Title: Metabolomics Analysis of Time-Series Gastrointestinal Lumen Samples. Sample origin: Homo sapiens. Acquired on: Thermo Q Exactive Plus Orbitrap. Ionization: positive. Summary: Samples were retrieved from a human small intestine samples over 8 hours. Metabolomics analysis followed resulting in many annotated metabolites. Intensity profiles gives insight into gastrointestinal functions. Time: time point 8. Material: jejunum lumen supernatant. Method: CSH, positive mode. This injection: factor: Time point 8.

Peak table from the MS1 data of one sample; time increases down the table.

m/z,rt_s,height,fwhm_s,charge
214.0361,711,6.4e5,7,-
304.1797,711,2.3e5,4,-
947.8884,712,7.4e5,3,1
912.8564,712,5.2e5,3,1
366.3747,712,2.4e5,5,-
121.0287,712,2.0e5,5,-
972.8993,713,3.7e5,2,-
213.2283,714,2.1e5,4,-
214.9576,714,2.0e5,4,-
200.1928,714,2.0e5,3,-
608.8791,714,3.8e5,16,-
429.2416,714,2.9e5,11,-
556.8622,714,2.4e5,15,-
288.9232,714,2.2e5,11,-
530.8625,715,2.3e5,19,-
214.1127,715,1.6e5,3,-
130.1618,716,2.1e5,4,-
1044.9942,716,6.7e5,4,1
939.8393,716,5.9e5,3,1
1004.9629,716,4.1e5,3,1
1018.9772,716,2.9e5,3,1
214.0347,717,7.8e5,4,-
1030.9788,717,7.5e5,4,1
988.9291,717,5.5e5,4,1
142.0043,717,4.5e5,5,-
196.1808,717,1.9e5,5,-
986.9156,718,5.3e5,3,1
676.8667,718,1.6e5,8,-
435.3233,718,9.4e5,49,-
991.8705,718,3.8e5,2,1
187.0624,718,3.3e5,23,-
438.3500,718,2.2e5,13,-
498.9029,718,2.2e5,9,-
214.1095,719,3.8e5,10,-
481.4000,719,2.3e5,4,-
318.2417,719,2.3e5,11,-
320.2573,720,4.6e5,25,-
979.8706,721,7.3e5,2,1
948.8994,721,4.9e5,2,1
1044.9935,721,3.8e5,3,1
1059.0093,721,2.6e5,2,-
1002.9443,721,2.3e5,2,1
953.8547,721,2.2e5,2,1
236.1685,721,2.1e5,8,-
198.1775,721,2.9e5,16,-
752.7302,722,1.7e5,3,-
131.1628,722,1.4e6,4,-
159.0272,722,1.8e5,11,-
757.6856,722,1.7e5,4,1
220.0518,723,1.8e5,14,-
370.3561,723,1.8e5,3,-
214.0645,723,2.4e5,8,-
210.0592,723,1.9e5,4,-
1059.0098,724,9.9e5,2,1
1073.0270,724,7.0e5,2,1
1016.9624,724,5.9e5,2,1
967.8708,724,5.4e5,2,1
1047.0083,724,3.8e5,2,1
1032.9938,724,3.1e5,2,1
151.0971,724,1.7e5,11,-
760.8295,725,3.6e5,2,-
188.0545,726,5.1e5,48,-
224.2016,726,2.0e5,16,-
1002.9474,727,7.4e5,2,1
976.9309,727,2.9e5,2,-
1007.9014,727,1.9e5,2,-
1017.9666,729,5.9e5,2,1
214.0298,729,5.9e5,2,-
1016.9633,729,5.0e5,2,-
990.9460,729,3.7e5,2,1
131.1629,729,1.5e6,6,-
125.1078,731,8.2e5,28,-
534.4537,731,3.1e5,47,-
158.1910,731,2.7e5,25,-
214.1129,731,2.7e5,10,-
180.1026,731,1.7e5,3,-
214.1001,731,1.4e6,79,-
140.9980,732,1.6e5,6,-
450.3593,732,3.8e5,48,-
750.5619,732,2.5e5,3,-
214.0680,732,2.4e5,12,-
343.3333,732,2.0e5,16,-
764.5770,732,1.8e5,2,-
490.8713,732,1.6e5,3,-
195.1865,733,3.3e5,49,-
214.0332,734,9.3e5,13,-
198.1775,734,2.7e5,4,-
210.0590,734,2.2e5,4,-
214.1026,734,1.4e6,84,-
142.0043,734,4.6e5,18,-
268.2281,734,1.7e5,4,-
214.1448,735,7.9e5,8,-
159.0272,735,1.8e5,13,-
254.2489,735,1.7e5,9,-
401.3753,735,2.4e5,34,-
243.9426,735,1.7e5,2,-
280.2646,736,1.4e6,54,-
338.3430,736,8.9e5,54,-
186.2224,736,3.1e5,49,-
297.2631,736,3.0e5,40,-
501.4104,736,1.6e5,5,-
209.2021,736,2.9e5,43,-
391.3158,736,1.9e5,9,-
256.0473,736,1.9e5,6,-
212.0752,737,4.4e5,54,-
214.0361,737,7.2e5,3,-
291.2442,737,2.5e5,32,-
213.2286,737,2.0e5,7,-
155.1549,737,1.8e5,3,-
298.2752,738,3.4e5,48,-
214.9578,738,1.9e5,9,-
448.3520,738,1.8e5,14,-
506.4222,738,1.8e5,2,-
214.1061,738,5.8e5,44,-
198.1775,738,3.2e5,3,-
214.0342,739,8.8e5,10,-
227.2074,739,4.2e5,35,-
241.2230,739,2.6e5,32,-
167.0347,739,2.1e5,19,-
263.2382,739,1.9e5,2,-
292.2281,739,1.7e5,6,-
385.3806,739,5.6e5,39,1
283.2756,739,5.1e5,51,-
153.1392,739,4.3e5,40,-
412.8549,739,2.0e5,7,-
294.2441,740,3.5e5,31,-
310.2390,740,2.1e5,6,-
252.2332,741,1.7e5,7,-
239.2257,741,6.5e5,38,1
142.0044,741,4.6e5,7,-
367.3373,741,2.6e5,2,-
278.2493,741,1.9e5,5,-
692.8374,741,1.8e5,7,-
415.3911,741,1.8e5,8,-
211.1944,742,5.6e5,39,-
480.8426,742,1.7e5,2,-
315.2113,742,5.7e5,36,1
480.3974,743,1.3e6,50,1
1073.0398,743,9.3e5,2,1
1101.0727,743,4.2e5,2,1
399.3962,744,4.0e5,43,-
225.1969,744,3.2e5,51,-
458.4222,744,2.0e5,5,-
391.2562,744,1.9e5,35,-
256.2644,744,1.7e5,2,-
161.1331,744,1.7e5,2,-
284.9115,745,1.9e5,10,-
312.2547,746,1.7e5,10,-
297.2914,746,3.5e5,52,-
354.8960,746,2.2e5,16,-
301.1956,747,7.0e5,43,-
142.0043,747,4.8e5,5,-
218.9207,747,3.6e5,48,-
259.1484,747,3.5e5,48,-
281.2682,747,2.9e5,34,-
210.0593,747,1.9e5,8,-
339.3465,747,2.4e5,22,-
342.8700,747,2.1e5,3,-
1391.3117,747,1.7e5,2,1
172.2066,748,4.3e5,49,-
214.0646,748,1.8e5,7,-
548.8305,748,1.8e5,7,-
410.8577,748,3.6e5,44,-
857.7424,748,3.1e5,4,-
858.7455,748,2.8e5,3,1
181.1706,748,2.5e5,27,-
490.8716,749,2.2e5,14,-
142.0044,750,5.0e5,10,-
478.8454,750,2.7e5,36,-
546.8332,750,2.4e5,17,-
130.1653,750,1.9e5,7,-
158.0353,750,1.9e5,9,-
391.3160,750,1.8e5,7,-
159.0273,750,1.7e5,16,-
215.1058,750,1.7e5,5,-
384.3681,750,2.5e5,7,-
214.9578,750,2.2e5,5,-
214.1505,751,6.3e5,4,1
200.0746,751,4.1e5,111,-
214.0714,751,4.5e5,43,-
530.8627,751,2.6e5,15,-
172.1339,752,1.6e5,16,-
214.1439,752,3.9e5,3,-
130.1623,752,2.9e5,3,-
366.3745,752,1.8e5,9,-
352.8990,752,6.1e5,49,-
296.2596,753,1.3e6,66,-
458.4222,753,2.2e5,6,-
123.0993,753,1.7e5,44,-
682.8086,753,1.7e5,9,-
399.3601,753,1.7e5,4,-
420.8865,754,7.5e5,33,-
397.3804,754,5.5e5,41,-
744.8542,754,1.7e5,3,-
216.9235,754,1.0e6,48,-
218.0852,754,2.4e5,16,-
394.2949,754,1.6e5,5,-
383.3647,755,7.5e5,42,-
598.8505,755,3.1e5,23,-
213.1919,755,2.1e5,30,-
342.1930,755,1.8e5,2,-
214.0302,755,6.7e5,15,-
214.1061,755,5.9e5,7,-
241.1745,755,5.7e5,55,1
336.2522,755,2.9e5,21,-
422.8836,755,2.9e5,18,-
436.3273,755,2.6e5,19,-
415.2742,755,2.4e5,11,-
760.8256,755,2.1e5,5,-
214.1163,755,1.7e5,2,-
125.1078,756,1.0e6,27,-
210.0592,756,2.0e5,10,-
372.0480,757,1.8e5,9,-
214.1095,757,2.9e5,6,-
548.4694,757,2.5e5,7,-
214.1506,758,6.0e5,8,-
318.2417,759,2.4e5,8,-
488.8743,759,5.5e5,22,-
144.1752,759,3.6e5,46,-
225.2101,760,1.1e6,38,-
229.1097,760,1.9e5,4,-
214.1130,760,1.7e5,7,-
139.1235,760,1.3e6,63,-
125.1078,760,9.2e5,2,1
449.3391,760,3.8e5,15,-
153.1392,761,5.3e5,11,-
692.8377,761,4.3e5,9,-
556.8623,761,4.2e5,14,-
828.8130,761,3.3e5,2,-
624.8495,761,3.3e5,3,-
760.8247,761,3.2e5,4,-
167.1549,761,2.4e5,24,-
896.8004,761,2.4e5,3,-
786.8353,761,1.8e5,2,1
178.1345,761,7.4e5,2,-
744.8546,761,4.2e5,3,-
880.8285,761,2.7e5,3,-
765.8398,761,2.2e5,2,-
723.8602,761,2.1e5,2,-
906.8301,762,1.4e6,2,-
158.9647,762,1.0e6,3,-
974.8178,762,9.8e5,2,-
736.8605,762,8.4e5,2,-
294.9401,762,8.3e5,3,-
804.8481,762,7.8e5,2,-
1042.8056,762,6.9e5,2,-
668.8729,762,5.9e5,2,-
217.1054,762,5.1e5,5,-
429.2417,762,4.9e5,4,1
600.8844,762,3.7e5,2,-
178.1234,762,2.6e5,1,-
948.8182,762,2.5e5,3,-
799.8348,762,2.4e5,3,-
194.1294,762,2.2e5,2,-
812.8395,762,1.7e5,2,-
173.0792,762,3.7e5,9,-
218.1522,762,2.4e5,5,-
300.1459,763,1.0e6,3,1
242.1217,763,1.0e6,3,-
488.9576,763,6.2e5,2,-
187.0583,763,5.3e5,3,1
258.0986,763,4.9e5,3,-
624.9332,763,3.9e5,3,-
160.1815,763,1.9e5,2,-
220.1682,763,1.8e5,6,-
798.8857,763,1.7e5,2,-
284.9946,763,6.3e5,3,-
128.9540,763,6.1e5,2,-
198.9574,763,5.8e5,2,-
420.9700,763,5.2e5,2,-
556.9456,763,5.0e5,3,-
264.9296,763,4.5e5,2,-
468.8926,763,3.5e5,2,-
138.1283,763,2.4e5,14,-
400.9049,763,3.5e5,2,-
332.9174,763,2.9e5,3,-
672.8556,763,2.5e5,3,-
536.8804,763,2.5e5,2,-
172.2067,764,4.9e5,2,-
740.8435,764,2.8e5,3,-
258.1508,764,2.0e5,9,-
540.8917,764,8.9e5,5,1
608.8793,764,7.2e5,5,1
744.8557,764,4.2e5,3,-
676.8669,764,4.1e5,4,-
854.8294,764,2.3e5,3,-
556.8628,764,2.1e5,5,-
922.8187,764,1.7e5,3,-
786.8412,764,1.7e5,5,-
472.9039,765,6.8e5,5,-
186.2226,765,2.1e5,4,-
602.8623,765,1.8e5,10,-
352.8991,765,1.7e5,8,-
492.8862,766,1.8e5,12,-
214.0319,767,6.0e5,7,-
135.1021,767,5.8e5,12,-
214.1449,767,4.9e5,14,-
164.9213,767,1.8e5,6,-
214.1509,768,4.0e5,6,-
466.8871,768,2.0e5,14,-
214.1132,768,1.8e5,5,-
534.8748,769,2.3e5,12,-
125.9867,773,2.1e5,5,-
135.1021,775,5.5e5,6,-
